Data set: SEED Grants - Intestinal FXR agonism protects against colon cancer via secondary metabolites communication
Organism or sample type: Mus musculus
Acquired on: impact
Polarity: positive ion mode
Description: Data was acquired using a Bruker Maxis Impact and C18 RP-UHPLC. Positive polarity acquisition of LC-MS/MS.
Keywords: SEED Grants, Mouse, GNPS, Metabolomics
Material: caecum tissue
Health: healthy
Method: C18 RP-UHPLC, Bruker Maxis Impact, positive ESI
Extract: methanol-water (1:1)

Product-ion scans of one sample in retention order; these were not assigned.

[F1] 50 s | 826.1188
Peak m/z: 146.060 188.070 189.074 205.097 540.004 622.028 623.031 624.032
I(rel): 1.7 30.6 3.4 8.9 1.9 100.0 13.2 2.5

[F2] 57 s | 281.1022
Peak m/z: 86.094 90.053 94.038 97.090 118.035 119.035 120.034 120.082 130.067 132.083 134.081 136.061 137.059 141.053 162.039 163.047 166.089 174.057 183.114 195.023 199.134 205.074 208.102 216.097 218.094 234.107 235.106 243.156
I(rel): 4.5 5.6 8.0 4.0 4.1 22.6 6.6 18.6 9.1 4.7 4.9 100.0 8.0 4.9 50.6 7.6 5.5 6.5 9.3 4.2 4.6 6.0 4.4 4.2 4.2 5.3 6.0 4.4

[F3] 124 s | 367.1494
Peak m/z: 92.058 93.058 129.108 136.088 140.081 162.055 164.082 169.012 173.032 174.112 185.072 197.129 206.124 207.052 208.061 209.065 210.080 219.131 225.091 227.095 233.076 257.047 259.109 261.167 293.120 298.205 325.206 329.025
I(rel): 5.5 7.9 6.8 6.2 6.6 100.0 5.6 5.7 6.2 7.8 5.9 6.8 6.2 5.9 89.5 6.5 6.8 6.8 5.7 7.8 10.6 5.8 5.5 5.7 5.8 6.2 6.6 6.0

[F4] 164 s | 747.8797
Peak m/z: 101.071 187.104 195.074 200.145 213.122 240.096 241.081 257.125 258.112 340.189 368.156 369.148 371.228 386.173 387.150 388.152 402.282 415.194 426.765 480.177 497.196 498.213 514.305 532.339 739.375 741.462 742.456 747.876
I(rel): 15.3 14.1 12.2 13.4 11.7 49.7 14.8 18.0 29.5 11.3 62.6 25.7 18.9 15.1 20.7 14.1 19.9 11.9 13.9 21.4 28.4 14.3 12.1 13.7 17.8 84.1 27.7 100.0

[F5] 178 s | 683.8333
Peak m/z: 129.068 130.050 175.118 201.123 213.123 230.114 234.125 240.097 241.080 241.111 257.159 258.103 259.088 274.186 306.112 351.125 368.156 369.154 375.197 403.232 497.202 613.369 614.368 622.027 623.029 626.246 681.359 681.868
I(rel): 5.4 6.4 13.7 4.0 4.5 6.0 11.4 18.7 13.0 4.0 6.1 5.9 4.0 11.6 4.2 4.8 11.7 4.4 6.2 10.1 6.0 41.5 12.4 100.0 11.5 6.3 17.1 10.6

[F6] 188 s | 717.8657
Peak m/z: 120.083 147.115 183.113 186.087 186.126 187.089 198.127 200.147 225.076 226.120 237.088 254.154 276.128 299.174 313.152 328.131 335.190 342.178 414.206 425.125 450.216 451.206 568.778 569.292 625.840 626.321 688.354 717.876
I(rel): 11.0 17.5 13.2 100.0 11.0 15.1 15.8 10.4 11.2 52.6 13.0 10.6 12.7 15.7 11.1 13.6 14.1 11.3 11.0 12.0 22.8 10.6 26.2 16.8 11.5 11.1 11.1 13.2

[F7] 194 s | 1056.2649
Peak m/z: 127.040 145.052 348.088 349.090 390.041 391.042 392.055 408.054 409.059 410.053 552.095 553.103 554.099 570.111 714.151 715.153 716.145 732.160 876.206 877.209 878.207 894.208 895.213 896.215 1038.253 1039.264 1040.256 1056.266
I(rel): 2.2 1.9 7.3 1.8 6.7 1.9 1.9 100.0 24.4 7.1 28.6 8.0 3.0 4.8 18.7 4.7 2.1 1.9 16.9 6.6 3.0 21.0 5.9 6.1 7.2 3.7 1.5 48.2

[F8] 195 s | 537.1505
Peak m/z: 110.071 121.063 129.100 145.050 166.088 185.068 194.079 205.081 208.057 211.058 213.122 232.096 244.092 294.148 299.059 317.099 318.152 348.087 349.090 374.065 379.083 382.214 390.042 408.051 409.054 409.099 509.138 535.292
I(rel): 21.9 12.0 16.7 11.1 10.5 11.1 9.1 9.9 12.2 10.2 13.3 11.5 10.0 9.7 10.2 9.7 9.2 59.0 19.2 19.0 15.6 9.7 53.7 100.0 19.4 10.5 10.7 9.6

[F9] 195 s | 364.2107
Peak m/z: 109.098 110.108 120.082 139.047 149.025 157.071 169.060 173.128 177.016 178.047 186.096 187.092 190.126 192.047 203.116 205.066 226.037 226.119 232.075 234.083 238.126 253.085 264.137 320.091 321.088 346.210 348.087 364.211
I(rel): 3.9 4.3 6.3 5.4 4.2 7.1 6.5 7.1 5.0 4.8 4.7 4.5 5.6 4.6 5.8 5.4 5.3 4.2 5.5 4.5 7.2 3.8 4.5 3.9 4.6 8.6 11.8 100.0

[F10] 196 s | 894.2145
Peak m/z: 147.073 213.127 348.086 348.132 360.086 374.073 390.045 408.054 409.056 410.052 487.180 552.094 553.095 554.099 570.105 706.334 714.144 715.163 732.160 733.162 734.166 735.164 736.176 769.306 826.880 877.210 878.812 894.214
I(rel): 2.8 2.4 16.5 1.9 1.9 9.2 15.1 100.0 27.1 6.4 2.0 17.5 5.2 2.2 3.2 2.4 6.8 3.7 28.6 12.0 9.2 3.4 2.3 2.0 2.1 3.9 2.0 39.8

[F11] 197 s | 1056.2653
Peak m/z: 127.036 145.050 252.099 348.087 374.066 390.045 391.040 408.052 409.057 410.051 552.095 553.099 554.113 570.116 714.150 715.151 732.159 840.182 858.191 876.201 877.199 878.208 894.208 895.201 896.229 1038.263 1039.250 1056.264
I(rel): 2.0 2.7 1.9 5.8 2.5 7.8 1.9 100.0 19.4 4.8 24.5 7.4 2.1 4.7 24.9 12.9 7.3 1.9 2.1 33.8 13.9 4.2 4.7 2.8 3.1 10.4 5.1 41.0

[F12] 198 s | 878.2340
Peak m/z: 97.030 145.048 348.089 349.092 374.064 390.039 392.076 392.144 393.080 408.058 518.109 536.117 537.124 538.128 554.126 556.152 680.163 698.173 699.174 700.172 716.183 718.207 842.217 860.221 861.228 862.225 876.205 878.236
I(rel): 3.4 3.5 4.2 2.9 7.0 2.3 87.7 2.6 14.7 2.8 8.7 100.0 24.2 6.5 2.5 2.8 2.8 69.0 29.7 6.6 5.5 3.4 3.9 38.4 14.6 4.9 4.2 75.3

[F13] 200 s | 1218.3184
Peak m/z: 390.043 391.048 408.053 409.058 534.085 535.090 536.088 552.095 553.101 554.089 696.144 714.148 715.152 716.149 717.149 858.187 859.194 876.203 877.204 878.201 879.199 1038.262 1039.255 1040.270 1056.272 1200.306 1201.318 1218.316
I(rel): 29.9 4.8 14.3 4.0 20.8 7.3 2.8 26.6 7.9 2.1 6.0 100.0 43.7 15.7 2.2 2.7 2.2 69.8 24.9 9.6 2.8 19.7 15.0 3.9 2.4 9.0 3.3 69.5

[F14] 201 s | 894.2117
Peak m/z: 348.087 349.093 374.067 375.069 390.044 391.046 408.054 409.057 410.054 552.094 553.099 554.101 570.108 714.149 715.151 716.150 732.161 733.171 734.176 735.183 876.202 877.205 894.211
I(rel): 13.5 2.7 6.2 1.8 14.4 3.1 100.0 19.5 5.8 21.9 6.8 1.2 1.1 13.8 5.3 1.8 5.1 1.9 5.7 1.5 6.1 2.2 33.0

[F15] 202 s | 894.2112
Peak m/z: 127.039 348.087 349.093 374.066 390.042 391.050 408.053 409.055 410.055 552.094 553.099 554.099 570.107 714.146 715.155 716.157 732.157 733.161 734.169 735.175 876.204 877.201 878.187 894.213
I(rel): 1.2 16.1 2.5 6.4 18.6 2.9 100.0 21.3 6.0 20.8 5.7 2.2 1.4 12.0 4.1 1.7 5.3 2.0 7.6 2.4 5.4 2.3 1.1 23.3

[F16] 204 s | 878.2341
Peak m/z: 189.089 224.099 348.091 374.066 374.173 375.070 390.044 392.076 393.073 408.053 518.107 536.117 537.121 538.124 554.132 555.138 656.175 680.169 681.168 698.170 699.173 700.179 716.183 755.720 860.224 861.230 862.230 878.233
I(rel): 1.3 1.6 2.4 6.0 1.1 2.3 1.2 16.6 3.8 1.6 1.7 100.0 26.0 6.1 3.1 1.3 1.5 6.2 2.5 55.4 19.1 4.6 2.8 1.2 9.0 4.5 1.3 51.9

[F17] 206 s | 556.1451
Peak m/z: 116.073 120.081 129.102 139.054 167.082 187.110 187.141 211.098 217.118 235.107 237.091 244.105 269.129 269.199 285.123 328.165 336.104 348.086 349.090 374.064 375.069 376.058 392.075 393.079 394.075 435.197 506.200 556.144
I(rel): 2.2 3.5 3.8 1.7 2.7 2.6 2.0 2.7 2.6 2.1 2.2 2.1 1.8 1.7 1.8 1.9 1.9 44.3 16.4 26.3 5.7 1.9 100.0 16.2 5.3 2.2 1.8 40.3

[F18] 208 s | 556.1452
Peak m/z: 110.073 120.078 129.103 136.074 152.061 156.074 166.061 170.060 213.122 239.140 253.095 301.107 328.221 348.087 349.089 372.673 374.064 374.124 375.067 376.087 390.037 392.076 393.080 394.083 478.159 554.130 554.283 556.144
I(rel): 2.2 4.9 2.0 2.4 1.9 2.3 2.0 3.9 2.0 1.9 2.6 1.8 1.9 57.6 11.6 2.3 22.9 2.1 10.9 1.8 2.6 100.0 30.4 7.8 2.0 3.9 1.9 52.6

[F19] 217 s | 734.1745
Peak m/z: 302.080 348.086 349.091 374.064 375.070 390.042 391.045 392.046 408.053 409.056 410.055 474.068 534.086 535.090 536.084 552.094 553.099 554.098 714.154 715.147 732.160 734.174
I(rel): 1.1 23.2 4.9 19.6 4.4 100.0 24.2 6.8 54.5 13.6 3.5 1.4 17.7 5.1 1.0 21.2 6.5 1.9 2.3 1.1 6.7 37.8

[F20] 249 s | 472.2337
Peak m/z: 105.074 110.070 114.061 124.039 132.103 133.102 145.132 165.066 167.153 170.064 171.082 180.083 182.095 183.102 183.146 184.103 224.041 224.109 239.168 251.095 275.196 293.075 307.159 330.658 338.092 349.170 427.127 470.292
I(rel): 3.0 3.4 3.8 3.8 3.0 4.7 3.0 3.5 3.5 4.5 3.0 3.0 17.0 100.0 3.5 17.1 3.0 3.9 4.1 4.3 3.2 3.5 3.3 3.7 3.0 3.1 4.0 3.9

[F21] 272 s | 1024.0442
Peak m/z: 136.077 169.132 170.137 197.127 201.124 217.154 226.123 296.195 345.136 361.185 362.195 389.178 413.277 414.274 502.270 516.282 573.258 585.317 658.338 684.367 773.319 801.445 802.457 868.395 886.409 887.404 914.537 916.553
I(rel): 29.1 42.6 15.5 66.5 14.1 46.2 19.9 51.9 17.1 47.6 26.8 41.7 98.5 23.5 14.7 15.1 14.9 18.1 15.4 18.3 16.8 100.0 67.4 14.4 37.5 23.4 39.3 17.8

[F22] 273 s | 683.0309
Peak m/z: 102.053 110.067 129.101 159.090 166.090 182.057 187.140 192.102 201.090 227.105 243.136 247.148 266.100 266.161 268.117 286.095 296.188 337.171 344.169 358.173 361.190 369.231 387.270 389.176 582.203 622.033 623.047 663.308
I(rel): 9.2 5.9 10.5 6.3 7.5 6.2 5.5 10.1 6.3 6.1 5.8 6.6 6.7 6.2 6.8 6.4 5.9 6.3 7.4 5.8 13.6 6.0 5.7 7.7 6.0 100.0 17.2 5.8

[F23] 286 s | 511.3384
Peak m/z: 114.094 131.085 137.025 150.091 151.074 151.095 163.081 175.078 185.092 204.122 206.122 245.188 273.179 344.259 345.264 361.289 413.269 414.266 439.296 440.299 441.304 447.247 457.305 458.307 465.247 483.264 493.326 508.294
I(rel): 4.9 5.4 8.0 31.4 5.9 8.2 6.6 9.4 6.1 7.5 5.2 6.9 5.1 20.9 10.4 8.1 17.5 5.4 100.0 24.1 10.0 10.1 93.9 38.7 12.7 14.0 9.7 4.4

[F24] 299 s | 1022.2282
Peak m/z: 110.071 129.102 143.118 145.105 147.115 159.118 173.127 187.072 246.130 309.256 319.239 325.246 337.251 338.252 343.260 355.263 356.267 357.272 373.274 374.276 375.281 391.284 391.347 392.286 393.291 817.585 818.581 819.589
I(rel): 1.9 1.4 1.7 1.3 2.3 2.6 1.6 1.3 1.7 1.3 2.7 1.2 7.6 2.7 2.2 76.6 20.0 1.5 100.0 27.9 4.2 68.7 1.5 15.3 3.7 5.6 2.6 1.5

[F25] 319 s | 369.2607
Peak m/z: 93.071 103.006 112.027 120.010 137.026 137.057 144.104 145.101 146.069 149.099 161.131 165.089 167.087 179.018 179.112 180.068 193.153 197.083 242.210 246.036 255.024 257.114 293.192 317.165 322.286 351.329 367.255 369.260
I(rel): 8.2 7.9 7.5 7.0 6.7 5.7 5.9 15.6 6.9 7.2 10.9 7.8 7.6 5.7 6.5 5.9 6.7 7.1 5.6 6.5 6.6 6.3 7.1 5.6 6.7 6.9 12.7 100.0

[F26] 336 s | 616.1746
Peak m/z: 104.108 111.042 123.081 131.088 151.049 176.062 183.120 189.163 193.106 200.107 230.049 252.034 271.105 349.676 357.656 363.063 401.107 447.261 497.867 498.146 499.144 527.234 543.144 557.164 558.167 559.159 614.183 616.177
I(rel): 2.0 2.5 1.9 1.7 1.6 1.5 1.7 4.6 2.0 1.6 1.9 1.7 1.6 1.7 1.8 1.7 1.6 2.1 1.5 4.2 1.9 1.6 2.6 37.6 16.0 3.9 7.9 100.0

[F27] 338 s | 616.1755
Peak m/z: 147.048 159.093 161.075 161.143 173.130 189.165 198.047 281.155 282.253 311.192 382.662 403.275 474.264 491.199 498.157 523.301 538.359 540.007 543.228 544.314 555.167 557.161 557.220 558.163 601.662 614.176 614.278 616.178
I(rel): 2.5 2.6 2.7 3.0 3.2 4.3 2.7 2.6 2.9 2.5 3.5 2.6 2.8 3.8 7.0 5.8 2.5 2.7 2.5 2.5 2.8 51.1 3.8 15.5 3.2 6.6 5.4 100.0

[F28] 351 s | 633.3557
Peak m/z: 77.055 85.031 107.088 122.027 130.086 141.069 144.098 145.105 146.027 147.118 156.093 159.118 160.121 161.136 171.111 179.066 211.150 274.109 341.195 380.262 411.253 412.256 452.718 465.254 567.308 630.361 630.412 633.353
I(rel): 4.8 4.2 5.5 12.0 9.4 4.4 5.7 5.8 5.0 7.7 4.4 4.5 6.7 4.2 4.9 5.2 4.8 10.5 5.3 5.2 9.5 6.3 4.3 4.6 4.8 5.1 4.8 100.0

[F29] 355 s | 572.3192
Peak m/z: 95.086 97.100 98.984 109.027 127.040 140.071 142.024 156.077 171.006 184.035 207.005 208.034 225.017 238.253 239.256 243.027 256.263 257.266 268.059 286.068 287.072 336.228 337.228 462.258 480.273 481.274 482.281 572.317
I(rel): 2.1 2.1 2.3 3.1 2.9 1.9 3.6 2.6 4.8 1.8 9.6 1.8 2.9 100.0 15.1 4.1 10.3 2.5 4.2 19.4 3.6 13.1 2.8 3.9 30.5 8.4 3.0 5.3

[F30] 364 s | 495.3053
Peak m/z: 105.070 121.061 125.094 128.060 138.076 147.044 147.116 148.101 157.104 161.132 184.073 185.131 203.222 231.103 293.336 339.113 347.344 355.201 367.141 389.323 398.705 425.357 431.703 444.846 451.318 477.313 479.304 495.309
I(rel): 3.4 3.2 3.0 2.8 3.0 3.2 3.0 2.8 3.1 3.5 4.8 4.8 3.7 3.0 2.8 2.8 2.9 3.1 3.4 3.6 2.9 3.0 3.1 2.8 2.9 3.3 3.4 100.0
